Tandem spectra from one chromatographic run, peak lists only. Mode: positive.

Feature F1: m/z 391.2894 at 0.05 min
<data>
<peak mass_to_charge="113.0738" intensity="26"/>
<peak mass_to_charge="148.9588" intensity="98"/>
<peak mass_to_charge="166.9584" intensity="23"/>
<peak mass_to_charge="246.9674" intensity="4"/>
<peak mass_to_charge="261.0635" intensity="21"/>
<peak mass_to_charge="278.0031" intensity="4"/>
<peak mass_to_charge="279.0654" intensity="100"/>
<peak mass_to_charge="301.0416" intensity="3"/>
<peak mass_to_charge="305.9491" intensity="3"/>
<peak mass_to_charge="311.0345" intensity="3"/>
<peak mass_to_charge="319.0987" intensity="4"/>
<peak mass_to_charge="331.0645" intensity="6"/>
<peak mass_to_charge="345.1724" intensity="5"/>
<peak mass_to_charge="346.0253" intensity="5"/>
<peak mass_to_charge="346.9900" intensity="5"/>
<peak mass_to_charge="353.1703" intensity="3"/>
<peak mass_to_charge="355.0675" intensity="7"/>
<peak mass_to_charge="359.1350" intensity="5"/>
<peak mass_to_charge="371.1433" intensity="3"/>
<peak mass_to_charge="371.9307" intensity="3"/>
<peak mass_to_charge="373.0639" intensity="23"/>
<peak mass_to_charge="374.0428" intensity="13"/>
</data>

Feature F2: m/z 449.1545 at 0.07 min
<data>
<peak mass_to_charge="147.1186" intensity="2"/>
<peak mass_to_charge="260.9950" intensity="14"/>
<peak mass_to_charge="337.0266" intensity="46"/>
<peak mass_to_charge="393.0905" intensity="100"/>
<peak mass_to_charge="449.1528" intensity="21"/>
</data>

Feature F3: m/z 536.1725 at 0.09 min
<data>
<peak mass_to_charge="149.0463" intensity="44"/>
<peak mass_to_charge="167.0572" intensity="21"/>
<peak mass_to_charge="221.0865" intensity="9"/>
<peak mass_to_charge="223.0657" intensity="10"/>
<peak mass_to_charge="225.0450" intensity="3"/>
<peak mass_to_charge="239.0973" intensity="7"/>
<peak mass_to_charge="281.0540" intensity="39"/>
<peak mass_to_charge="299.0648" intensity="100"/>
<peak mass_to_charge="326.9679" intensity="3"/>
<peak mass_to_charge="341.0217" intensity="6"/>
<peak mass_to_charge="344.9797" intensity="19"/>
<peak mass_to_charge="355.0737" intensity="3"/>
<peak mass_to_charge="359.0316" intensity="17"/>
<peak mass_to_charge="415.0409" intensity="44"/>
<peak mass_to_charge="503.1146" intensity="3"/>
</data>

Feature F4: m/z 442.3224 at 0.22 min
<data>
<peak mass_to_charge="96.9340" intensity="8"/>
<peak mass_to_charge="110.9619" intensity="7"/>
<peak mass_to_charge="138.0881" intensity="7"/>
<peak mass_to_charge="165.1539" intensity="7"/>
<peak mass_to_charge="267.1257" intensity="92"/>
<peak mass_to_charge="285.1358" intensity="72"/>
<peak mass_to_charge="305.7066" intensity="8"/>
<peak mass_to_charge="323.1883" intensity="26"/>
<peak mass_to_charge="369.2205" intensity="45"/>
<peak mass_to_charge="386.2476" intensity="100"/>
<peak mass_to_charge="425.2846" intensity="75"/>
<peak mass_to_charge="434.8979" intensity="7"/>
</data>

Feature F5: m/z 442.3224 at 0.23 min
<data>
<peak mass_to_charge="285.0562" intensity="5"/>
<peak mass_to_charge="323.1715" intensity="3"/>
<peak mass_to_charge="340.1479" intensity="5"/>
<peak mass_to_charge="341.1695" intensity="100"/>
<peak mass_to_charge="379.1753" intensity="10"/>
<peak mass_to_charge="386.2306" intensity="12"/>
<peak mass_to_charge="387.2491" intensity="3"/>
<peak mass_to_charge="396.2707" intensity="5"/>
<peak mass_to_charge="397.2085" intensity="24"/>
<peak mass_to_charge="424.1497" intensity="5"/>
<peak mass_to_charge="425.2138" intensity="11"/>
</data>

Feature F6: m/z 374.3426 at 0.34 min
<data>
<peak mass_to_charge="279.2899" intensity="3"/>
<peak mass_to_charge="293.0681" intensity="3"/>
<peak mass_to_charge="297.3190" intensity="2"/>
<peak mass_to_charge="311.1855" intensity="37"/>
<peak mass_to_charge="312.2672" intensity="2"/>
<peak mass_to_charge="329.1384" intensity="100"/>
<peak mass_to_charge="336.3145" intensity="8"/>
<peak mass_to_charge="339.3045" intensity="3"/>
<peak mass_to_charge="342.0704" intensity="6"/>
<peak mass_to_charge="343.2202" intensity="2"/>
<peak mass_to_charge="346.2193" intensity="2"/>
<peak mass_to_charge="356.3134" intensity="13"/>
<peak mass_to_charge="357.2638" intensity="13"/>
<peak mass_to_charge="358.1134" intensity="10"/>
</data>

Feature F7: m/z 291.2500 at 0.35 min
<data>
<peak mass_to_charge="121.0017" intensity="8"/>
<peak mass_to_charge="123.0983" intensity="5"/>
<peak mass_to_charge="151.1162" intensity="16"/>
<peak mass_to_charge="153.0595" intensity="6"/>
<peak mass_to_charge="177.0793" intensity="10"/>
<peak mass_to_charge="193.2270" intensity="8"/>
<peak mass_to_charge="195.1900" intensity="5"/>
<peak mass_to_charge="207.1052" intensity="7"/>
<peak mass_to_charge="209.1483" intensity="6"/>
<peak mass_to_charge="221.0980" intensity="51"/>
<peak mass_to_charge="231.0761" intensity="14"/>
<peak mass_to_charge="233.1539" intensity="8"/>
<peak mass_to_charge="235.1437" intensity="16"/>
<peak mass_to_charge="245.1978" intensity="29"/>
<peak mass_to_charge="246.2324" intensity="5"/>
<peak mass_to_charge="249.2576" intensity="8"/>
<peak mass_to_charge="255.2678" intensity="15"/>
<peak mass_to_charge="259.1962" intensity="19"/>
<peak mass_to_charge="263.2017" intensity="20"/>
<peak mass_to_charge="273.1768" intensity="100"/>
<peak mass_to_charge="274.2049" intensity="92"/>
<peak mass_to_charge="275.1246" intensity="7"/>
</data>

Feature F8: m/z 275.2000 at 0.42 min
<data>
<peak mass_to_charge="163.1699" intensity="3"/>
<peak mass_to_charge="173.1255" intensity="4"/>
<peak mass_to_charge="175.1913" intensity="3"/>
<peak mass_to_charge="177.1683" intensity="6"/>
<peak mass_to_charge="191.1641" intensity="2"/>
<peak mass_to_charge="193.2491" intensity="3"/>
<peak mass_to_charge="215.1978" intensity="5"/>
<peak mass_to_charge="219.2574" intensity="3"/>
<peak mass_to_charge="229.2493" intensity="7"/>
<peak mass_to_charge="233.2636" intensity="3"/>
<peak mass_to_charge="239.2569" intensity="10"/>
<peak mass_to_charge="247.1909" intensity="11"/>
<peak mass_to_charge="257.1651" intensity="100"/>
<peak mass_to_charge="258.2473" intensity="4"/>
</data>

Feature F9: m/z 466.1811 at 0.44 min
<data>
<peak mass_to_charge="388.3883" intensity="3"/>
<peak mass_to_charge="403.2181" intensity="3"/>
<peak mass_to_charge="409.1862" intensity="2"/>
<peak mass_to_charge="410.2170" intensity="5"/>
<peak mass_to_charge="421.2305" intensity="6"/>
<peak mass_to_charge="434.1701" intensity="65"/>
<peak mass_to_charge="437.7236" intensity="3"/>
<peak mass_to_charge="448.2878" intensity="13"/>
<peak mass_to_charge="449.1661" intensity="100"/>
<peak mass_to_charge="450.0282" intensity="5"/>
</data>

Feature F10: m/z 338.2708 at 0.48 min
<data>
<peak mass_to_charge="109.1402" intensity="3"/>
<peak mass_to_charge="169.9783" intensity="6"/>
<peak mass_to_charge="192.9365" intensity="3"/>
<peak mass_to_charge="209.1062" intensity="5"/>
<peak mass_to_charge="236.1379" intensity="4"/>
<peak mass_to_charge="237.0686" intensity="4"/>
<peak mass_to_charge="238.1581" intensity="5"/>
<peak mass_to_charge="251.3162" intensity="5"/>
<peak mass_to_charge="266.2282" intensity="5"/>
<peak mass_to_charge="274.2953" intensity="4"/>
<peak mass_to_charge="275.0496" intensity="4"/>
<peak mass_to_charge="281.1602" intensity="7"/>
<peak mass_to_charge="282.2256" intensity="15"/>
<peak mass_to_charge="292.9378" intensity="35"/>
<peak mass_to_charge="302.2667" intensity="5"/>
<peak mass_to_charge="303.2213" intensity="11"/>
<peak mass_to_charge="306.0787" intensity="13"/>
<peak mass_to_charge="310.1667" intensity="4"/>
<peak mass_to_charge="320.1979" intensity="89"/>
<peak mass_to_charge="321.2068" intensity="68"/>
<peak mass_to_charge="328.8970" intensity="14"/>
<peak mass_to_charge="338.2703" intensity="100"/>
</data>

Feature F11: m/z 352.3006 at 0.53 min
<data>
<peak mass_to_charge="99.0277" intensity="100"/>
<peak mass_to_charge="125.0288" intensity="93"/>
<peak mass_to_charge="125.0545" intensity="83"/>
<peak mass_to_charge="248.8236" intensity="71"/>
<peak mass_to_charge="257.2589" intensity="92"/>
<peak mass_to_charge="287.9593" intensity="90"/>
<peak mass_to_charge="310.3841" intensity="80"/>
</data>

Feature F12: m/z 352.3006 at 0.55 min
<data>
<peak mass_to_charge="113.0515" intensity="5"/>
<peak mass_to_charge="123.0524" intensity="4"/>
<peak mass_to_charge="169.0072" intensity="5"/>
<peak mass_to_charge="173.1585" intensity="5"/>
<peak mass_to_charge="222.2193" intensity="7"/>
<peak mass_to_charge="278.2055" intensity="5"/>
<peak mass_to_charge="279.1187" intensity="9"/>
<peak mass_to_charge="282.1095" intensity="11"/>
<peak mass_to_charge="282.7965" intensity="6"/>
<peak mass_to_charge="289.2078" intensity="23"/>
<peak mass_to_charge="293.2099" intensity="7"/>
<peak mass_to_charge="294.2282" intensity="35"/>
<peak mass_to_charge="295.2194" intensity="5"/>
<peak mass_to_charge="296.1341" intensity="15"/>
<peak mass_to_charge="306.2636" intensity="5"/>
<peak mass_to_charge="307.2773" intensity="38"/>
<peak mass_to_charge="308.2206" intensity="5"/>
<peak mass_to_charge="320.0948" intensity="44"/>
<peak mass_to_charge="321.1662" intensity="5"/>
<peak mass_to_charge="323.7609" intensity="9"/>
<peak mass_to_charge="334.3007" intensity="100"/>
<peak mass_to_charge="335.3318" intensity="46"/>
</data>

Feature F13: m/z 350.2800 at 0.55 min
<data>
<peak mass_to_charge="102.9731" intensity="11"/>
<peak mass_to_charge="141.0904" intensity="13"/>
<peak mass_to_charge="142.0510" intensity="18"/>
<peak mass_to_charge="174.0929" intensity="19"/>
<peak mass_to_charge="176.1088" intensity="54"/>
<peak mass_to_charge="206.1192" intensity="38"/>
<peak mass_to_charge="234.1153" intensity="41"/>
<peak mass_to_charge="260.1685" intensity="25"/>
<peak mass_to_charge="262.1083" intensity="16"/>
<peak mass_to_charge="262.1822" intensity="42"/>
<peak mass_to_charge="290.1778" intensity="76"/>
<peak mass_to_charge="318.1733" intensity="100"/>
<peak mass_to_charge="336.1847" intensity="92"/>
<peak mass_to_charge="339.9147" intensity="13"/>
</data>

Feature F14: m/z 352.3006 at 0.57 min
<data>
<peak mass_to_charge="121.1306" intensity="4"/>
<peak mass_to_charge="137.1091" intensity="4"/>
<peak mass_to_charge="189.9536" intensity="4"/>
<peak mass_to_charge="196.9289" intensity="4"/>
<peak mass_to_charge="222.1020" intensity="6"/>
<peak mass_to_charge="266.1852" intensity="4"/>
<peak mass_to_charge="274.7470" intensity="8"/>
<peak mass_to_charge="278.1532" intensity="12"/>
<peak mass_to_charge="279.1684" intensity="5"/>
<peak mass_to_charge="282.3181" intensity="21"/>
<peak mass_to_charge="289.2024" intensity="15"/>
<peak mass_to_charge="290.2790" intensity="4"/>
<peak mass_to_charge="292.2481" intensity="7"/>
<peak mass_to_charge="294.3321" intensity="15"/>
<peak mass_to_charge="305.2525" intensity="6"/>
<peak mass_to_charge="307.2388" intensity="27"/>
<peak mass_to_charge="317.1768" intensity="12"/>
<peak mass_to_charge="320.3506" intensity="5"/>
<peak mass_to_charge="321.0880" intensity="4"/>
<peak mass_to_charge="322.2855" intensity="4"/>
<peak mass_to_charge="334.3120" intensity="100"/>
<peak mass_to_charge="335.2545" intensity="46"/>
</data>

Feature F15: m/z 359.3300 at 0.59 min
<data>
<peak mass_to_charge="240.1454" intensity="3"/>
<peak mass_to_charge="278.1814" intensity="5"/>
<peak mass_to_charge="287.1029" intensity="4"/>
<peak mass_to_charge="296.2780" intensity="30"/>
<peak mass_to_charge="303.1353" intensity="2"/>
<peak mass_to_charge="314.2285" intensity="100"/>
<peak mass_to_charge="314.8299" intensity="6"/>
<peak mass_to_charge="323.2718" intensity="2"/>
<peak mass_to_charge="341.2867" intensity="11"/>
<peak mass_to_charge="342.2548" intensity="7"/>
</data>

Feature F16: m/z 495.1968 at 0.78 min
<data>
<peak mass_to_charge="369.2209" intensity="2"/>
<peak mass_to_charge="387.2000" intensity="5"/>
<peak mass_to_charge="409.1037" intensity="16"/>
<peak mass_to_charge="433.1783" intensity="10"/>
<peak mass_to_charge="439.1244" intensity="10"/>
<peak mass_to_charge="465.1566" intensity="100"/>
<peak mass_to_charge="466.2752" intensity="2"/>
</data>

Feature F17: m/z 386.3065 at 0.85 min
<data>
<peak mass_to_charge="184.1477" intensity="3"/>
<peak mass_to_charge="206.2021" intensity="3"/>
<peak mass_to_charge="241.0864" intensity="5"/>
<peak mass_to_charge="259.2373" intensity="5"/>
<peak mass_to_charge="264.2363" intensity="4"/>
<peak mass_to_charge="275.1839" intensity="14"/>
<peak mass_to_charge="276.2018" intensity="100"/>
<peak mass_to_charge="292.2348" intensity="4"/>
<peak mass_to_charge="293.2261" intensity="23"/>
<peak mass_to_charge="294.3006" intensity="20"/>
<peak mass_to_charge="323.2126" intensity="34"/>
<peak mass_to_charge="331.1221" intensity="13"/>
<peak mass_to_charge="339.1745" intensity="9"/>
<peak mass_to_charge="341.2518" intensity="30"/>
<peak mass_to_charge="342.2399" intensity="3"/>
<peak mass_to_charge="350.3058" intensity="3"/>
<peak mass_to_charge="351.2284" intensity="3"/>
<peak mass_to_charge="368.2055" intensity="9"/>
<peak mass_to_charge="369.1797" intensity="15"/>
<peak mass_to_charge="369.9383" intensity="3"/>
</data>

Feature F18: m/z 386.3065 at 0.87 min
<data>
<peak mass_to_charge="184.2379" intensity="5"/>
<peak mass_to_charge="206.2112" intensity="4"/>
<peak mass_to_charge="241.1769" intensity="4"/>
<peak mass_to_charge="258.2554" intensity="3"/>
<peak mass_to_charge="259.2478" intensity="6"/>
<peak mass_to_charge="264.2811" intensity="6"/>
<peak mass_to_charge="275.2577" intensity="19"/>
<peak mass_to_charge="276.2084" intensity="100"/>
<peak mass_to_charge="277.1693" intensity="4"/>
<peak mass_to_charge="292.2930" intensity="4"/>
<peak mass_to_charge="293.2663" intensity="20"/>
<peak mass_to_charge="294.2142" intensity="25"/>
<peak mass_to_charge="323.1947" intensity="29"/>
<peak mass_to_charge="331.2112" intensity="7"/>
<peak mass_to_charge="339.2465" intensity="13"/>
<peak mass_to_charge="340.3706" intensity="4"/>
<peak mass_to_charge="341.2069" intensity="40"/>
<peak mass_to_charge="350.3059" intensity="5"/>
<peak mass_to_charge="351.1409" intensity="4"/>
<peak mass_to_charge="354.2150" intensity="3"/>
<peak mass_to_charge="368.3094" intensity="11"/>
<peak mass_to_charge="369.2845" intensity="16"/>
</data>

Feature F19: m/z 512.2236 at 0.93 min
<data>
<peak mass_to_charge="188.7851" intensity="9"/>
<peak mass_to_charge="196.0319" intensity="12"/>
<peak mass_to_charge="230.1783" intensity="9"/>
<peak mass_to_charge="251.2206" intensity="9"/>
<peak mass_to_charge="272.1339" intensity="9"/>
<peak mass_to_charge="277.3434" intensity="8"/>
<peak mass_to_charge="383.1998" intensity="8"/>
<peak mass_to_charge="389.2545" intensity="11"/>
<peak mass_to_charge="405.2498" intensity="8"/>
<peak mass_to_charge="407.3579" intensity="15"/>
<peak mass_to_charge="423.0135" intensity="18"/>
<peak mass_to_charge="449.2563" intensity="22"/>
<peak mass_to_charge="452.2236" intensity="23"/>
<peak mass_to_charge="455.1399" intensity="11"/>
<peak mass_to_charge="467.2903" intensity="35"/>
<peak mass_to_charge="468.2221" intensity="15"/>
<peak mass_to_charge="476.3548" intensity="18"/>
<peak mass_to_charge="480.1046" intensity="17"/>
<peak mass_to_charge="482.2396" intensity="12"/>
<peak mass_to_charge="494.3896" intensity="75"/>
<peak mass_to_charge="495.3145" intensity="92"/>
<peak mass_to_charge="503.6881" intensity="100"/>
</data>

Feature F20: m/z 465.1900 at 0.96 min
<data>
<peak mass_to_charge="117.0115" intensity="8"/>
<peak mass_to_charge="147.0222" intensity="4"/>
<peak mass_to_charge="175.0181" intensity="4"/>
<peak mass_to_charge="179.0488" intensity="3"/>
<peak mass_to_charge="181.0282" intensity="3"/>
<peak mass_to_charge="195.0442" intensity="9"/>
<peak mass_to_charge="213.0547" intensity="29"/>
<peak mass_to_charge="229.0056" intensity="4"/>
<peak mass_to_charge="231.0818" intensity="3"/>
<peak mass_to_charge="259.0163" intensity="28"/>
<peak mass_to_charge="313.1223" intensity="5"/>
<peak mass_to_charge="321.0313" intensity="6"/>
<peak mass_to_charge="331.1344" intensity="90"/>
<peak mass_to_charge="369.1867" intensity="16"/>
<peak mass_to_charge="377.0956" intensity="39"/>
<peak mass_to_charge="387.1975" intensity="65"/>
<peak mass_to_charge="409.0685" intensity="6"/>
<peak mass_to_charge="409.1226" intensity="16"/>
<peak mass_to_charge="433.1588" intensity="100"/>
<peak mass_to_charge="436.1762" intensity="2"/>
<peak mass_to_charge="447.1739" intensity="7"/>
<peak mass_to_charge="465.1853" intensity="22"/>
</data>

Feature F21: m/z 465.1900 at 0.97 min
<data>
<peak mass_to_charge="213.0138" intensity="6"/>
<peak mass_to_charge="258.9645" intensity="17"/>
<peak mass_to_charge="331.0987" intensity="3"/>
<peak mass_to_charge="377.0636" intensity="2"/>
<peak mass_to_charge="387.1623" intensity="68"/>
<peak mass_to_charge="387.7810" intensity="4"/>
<peak mass_to_charge="402.2769" intensity="3"/>
<peak mass_to_charge="409.0580" intensity="33"/>
<peak mass_to_charge="433.1493" intensity="100"/>
<peak mass_to_charge="434.0803" intensity="2"/>
<peak mass_to_charge="436.2550" intensity="5"/>
<peak mass_to_charge="447.3966" intensity="5"/>
<peak mass_to_charge="448.2689" intensity="3"/>
</data>

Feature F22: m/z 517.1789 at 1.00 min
<data>
<peak mass_to_charge="409.1794" intensity="49"/>
<peak mass_to_charge="455.1409" intensity="47"/>
<peak mass_to_charge="487.1672" intensity="8"/>
<peak mass_to_charge="517.1786" intensity="100"/>
</data>

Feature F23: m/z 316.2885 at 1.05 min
<data>
<peak mass_to_charge="116.8772" intensity="62"/>
<peak mass_to_charge="173.1022" intensity="66"/>
<peak mass_to_charge="187.8853" intensity="75"/>
<peak mass_to_charge="188.0114" intensity="86"/>
<peak mass_to_charge="205.8258" intensity="100"/>
<peak mass_to_charge="293.3025" intensity="85"/>
</data>

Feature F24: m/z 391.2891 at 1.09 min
<data>
<peak mass_to_charge="113.1368" intensity="32"/>
<peak mass_to_charge="149.0025" intensity="93"/>
<peak mass_to_charge="166.9795" intensity="26"/>
<peak mass_to_charge="261.0935" intensity="22"/>
<peak mass_to_charge="275.2948" intensity="2"/>
<peak mass_to_charge="279.0654" intensity="100"/>
<peak mass_to_charge="346.2144" intensity="4"/>
<peak mass_to_charge="359.1206" intensity="4"/>
<peak mass_to_charge="373.2641" intensity="16"/>
<peak mass_to_charge="374.1931" intensity="3"/>
</data>

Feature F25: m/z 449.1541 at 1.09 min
<data>
<peak mass_to_charge="109.0772" intensity="3"/>
<peak mass_to_charge="147.1172" intensity="2"/>
<peak mass_to_charge="260.9949" intensity="17"/>
<peak mass_to_charge="337.0268" intensity="47"/>
<peak mass_to_charge="393.0903" intensity="100"/>
<peak mass_to_charge="449.1535" intensity="23"/>
</data>

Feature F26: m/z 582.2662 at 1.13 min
<data>
<peak mass_to_charge="103.9801" intensity="2"/>
<peak mass_to_charge="117.0104" intensity="4"/>
<peak mass_to_charge="181.0275" intensity="12"/>
<peak mass_to_charge="200.8636" intensity="2"/>
<peak mass_to_charge="283.1132" intensity="6"/>
<peak mass_to_charge="293.1844" intensity="2"/>
<peak mass_to_charge="313.1221" intensity="10"/>
<peak mass_to_charge="321.0325" intensity="4"/>
<peak mass_to_charge="331.1338" intensity="73"/>
<peak mass_to_charge="337.0285" intensity="5"/>
<peak mass_to_charge="369.1864" intensity="42"/>
<peak mass_to_charge="377.0952" intensity="47"/>
<peak mass_to_charge="387.1973" intensity="75"/>
<peak mass_to_charge="394.0939" intensity="3"/>
<peak mass_to_charge="409.1222" intensity="36"/>
<peak mass_to_charge="433.1586" intensity="100"/>
<peak mass_to_charge="439.1339" intensity="6"/>
<peak mass_to_charge="447.1724" intensity="6"/>
<peak mass_to_charge="465.1850" intensity="57"/>
<peak mass_to_charge="483.7214" intensity="2"/>
<peak mass_to_charge="495.1954" intensity="25"/>
<peak mass_to_charge="526.1906" intensity="3"/>
</data>

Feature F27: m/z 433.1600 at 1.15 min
<data>
<peak mass_to_charge="146.9776" intensity="4"/>
<peak mass_to_charge="318.9092" intensity="2"/>
<peak mass_to_charge="320.9633" intensity="43"/>
<peak mass_to_charge="322.8927" intensity="11"/>
<peak mass_to_charge="347.0507" intensity="6"/>
<peak mass_to_charge="377.0387" intensity="100"/>
<peak mass_to_charge="415.1420" intensity="4"/>
<peak mass_to_charge="416.3165" intensity="3"/>
</data>

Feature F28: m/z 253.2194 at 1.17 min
<data>
<peak mass_to_charge="97.0623" intensity="4"/>
<peak mass_to_charge="111.1341" intensity="6"/>
<peak mass_to_charge="123.1174" intensity="5"/>
<peak mass_to_charge="125.0532" intensity="3"/>
<peak mass_to_charge="137.1270" intensity="4"/>
<peak mass_to_charge="141.1092" intensity="10"/>
<peak mass_to_charge="155.1761" intensity="4"/>
<peak mass_to_charge="175.0974" intensity="2"/>
<peak mass_to_charge="193.1416" intensity="2"/>
<peak mass_to_charge="197.0855" intensity="2"/>
<peak mass_to_charge="207.1690" intensity="22"/>
<peak mass_to_charge="217.1886" intensity="23"/>
<peak mass_to_charge="235.1659" intensity="100"/>
<peak mass_to_charge="236.1619" intensity="3"/>
</data>

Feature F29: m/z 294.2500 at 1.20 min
<data>
<peak mass_to_charge="165.1294" intensity="5"/>
<peak mass_to_charge="249.2243" intensity="5"/>
<peak mass_to_charge="259.2087" intensity="6"/>
<peak mass_to_charge="276.2344" intensity="3"/>
<peak mass_to_charge="277.2196" intensity="100"/>
</data>

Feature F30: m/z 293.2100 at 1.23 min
<data>
<peak mass_to_charge="191.1372" intensity="3"/>
<peak mass_to_charge="221.2619" intensity="3"/>
<peak mass_to_charge="257.2532" intensity="2"/>
<peak mass_to_charge="258.1914" intensity="2"/>
<peak mass_to_charge="261.0953" intensity="2"/>
<peak mass_to_charge="265.1924" intensity="3"/>
<peak mass_to_charge="275.1871" intensity="29"/>
<peak mass_to_charge="276.1682" intensity="100"/>
</data>

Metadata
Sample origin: Mus musculus
MS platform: LTQ Orbitrap Velos
Preparation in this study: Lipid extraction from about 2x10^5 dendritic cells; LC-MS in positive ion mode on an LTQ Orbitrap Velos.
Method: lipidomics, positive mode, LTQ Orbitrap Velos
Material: dendritic cells
Time: 4 h
Treatment: mock inoculum
Title: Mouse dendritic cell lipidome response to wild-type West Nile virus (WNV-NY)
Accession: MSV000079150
